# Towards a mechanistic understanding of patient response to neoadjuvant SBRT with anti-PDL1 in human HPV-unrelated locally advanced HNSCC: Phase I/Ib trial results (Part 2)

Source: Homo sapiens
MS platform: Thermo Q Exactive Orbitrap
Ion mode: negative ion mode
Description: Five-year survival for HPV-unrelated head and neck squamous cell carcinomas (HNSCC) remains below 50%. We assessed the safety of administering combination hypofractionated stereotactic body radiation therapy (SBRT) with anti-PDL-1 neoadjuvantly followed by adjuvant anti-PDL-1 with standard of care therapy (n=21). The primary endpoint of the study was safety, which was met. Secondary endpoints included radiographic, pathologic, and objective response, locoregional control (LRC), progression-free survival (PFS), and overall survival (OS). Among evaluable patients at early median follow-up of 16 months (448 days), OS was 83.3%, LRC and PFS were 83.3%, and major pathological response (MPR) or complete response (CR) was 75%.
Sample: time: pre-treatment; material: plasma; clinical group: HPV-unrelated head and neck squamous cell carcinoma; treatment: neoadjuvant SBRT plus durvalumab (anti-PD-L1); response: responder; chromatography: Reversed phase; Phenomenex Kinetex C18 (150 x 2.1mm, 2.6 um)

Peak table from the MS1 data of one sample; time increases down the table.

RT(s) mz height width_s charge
220 178.049 3.3e4 9 -
220 137.009 3.3e4 2 -
220 211.049 3.2e4 11 -
220 179.023 3.2e4 7 -
220 189.028 3.2e4 8 -
220 198.029 3.1e4 9 -
220 226.061 3.0e4 2 -
220 117.032 2.9e4 4 -
220 193.051 2.8e4 9 -
220 247.048 2.8e4 15 -
220 213.041 2.5e4 8 -
220 100.022 2.4e4 4 -
222 157.027 3.8e4 6 -
222 127.016 2.9e4 4 -
222 329.270 1.8e5 1 1
222 107.036 1.3e5 38 -
222 161.082 1.3e5 47 -
222 613.560 1.2e5 2 1
222 319.241 8.1e4 1 -
222 445.372 6.8e4 1 -
222 162.077 6.0e4 36 -
222 133.059 5.7e4 46 -
222 264.100 5.5e4 34 -
222 165.077 4.3e4 37 -
222 224.094 4.2e4 17 -
222 178.061 4.0e4 35 -
222 228.089 3.9e4 38 -
222 278.116 2.9e4 12 -
222 198.065 2.9e4 3 -
222 152.009 2.5e4 4 -
222 162.053 2.2e4 5 -
222 186.030 1.9e4 2 -
222 254.116 1.9e4 3 -
223 177.077 7.4e4 47 -
223 138.066 8.9e4 37 -
223 99.924 1.8e4 2 -
226 554.302 1.8e5 2 1
226 792.531 2.9e4 4 -
226 519.390 1.8e5 2 1
226 842.591 1.7e5 2 1
226 88.003 1.6e5 3 -
226 602.347 1.5e5 2 1
226 826.561 1.5e5 2 1
226 830.593 1.2e5 3 1
226 804.576 1.2e5 3 1
226 552.331 1.1e5 2 1
226 660.350 1.0e5 2 -
226 646.334 9.9e4 2 -
226 351.203 9.6e4 2 -
226 285.083 9.5e4 18 -
226 134.046 9.3e4 2 -
226 885.550 8.2e4 3 1
226 452.278 7.8e4 2 -
226 632.318 7.7e4 2 -
226 504.308 6.7e4 2 -
226 116.034 6.6e4 2 -
226 766.540 6.6e4 4 1
226 588.331 6.5e4 3 1
226 789.613 6.4e4 2 1
226 866.591 5.3e4 3 1
226 864.576 5.1e4 2 1
226 478.294 4.8e4 3 -
226 636.262 4.8e4 2 1
226 814.561 4.8e4 2 1
226 201.077 4.6e4 4 -
226 365.218 4.4e4 4 -
226 538.315 3.9e4 3 -
226 305.197 3.9e4 7 -
226 480.310 3.8e4 2 -
226 179.056 3.7e4 2 -
226 182.031 3.6e4 2 -
226 775.597 3.4e4 2 -
226 628.363 3.0e4 2 -
226 852.575 2.8e4 2 -
226 750.546 2.6e4 2 -
226 824.581 2.5e4 2 -
226 130.956 2.5e4 2 -
226 207.105 2.1e4 3 -
226 341.109 1.8e4 3 -
226 747.567 1.6e5 2 1
226 144.922 1.5e5 2 -
226 142.974 1.3e5 2 -
226 102.955 1.2e5 2 -
226 868.608 1.2e5 2 1
226 79.029 9.5e4 24 -
226 208.934 9.4e4 2 -
226 115.002 8.8e4 2 -
226 235.973 8.2e4 1 -
226 99.924 7.9e4 3 -
226 828.576 7.8e4 2 1
226 281.249 7.8e4 7 -
226 871.691 7.0e4 2 1
226 156.943 7.0e4 2 -
226 84.008 6.8e4 2 -
226 854.591 5.9e4 3 1
226 288.779 5.8e4 2 -
226 759.567 5.6e4 3 1
226 125.899 4.9e4 3 -
226 342.000 4.9e4 3 -
226 476.278 4.7e4 2 -
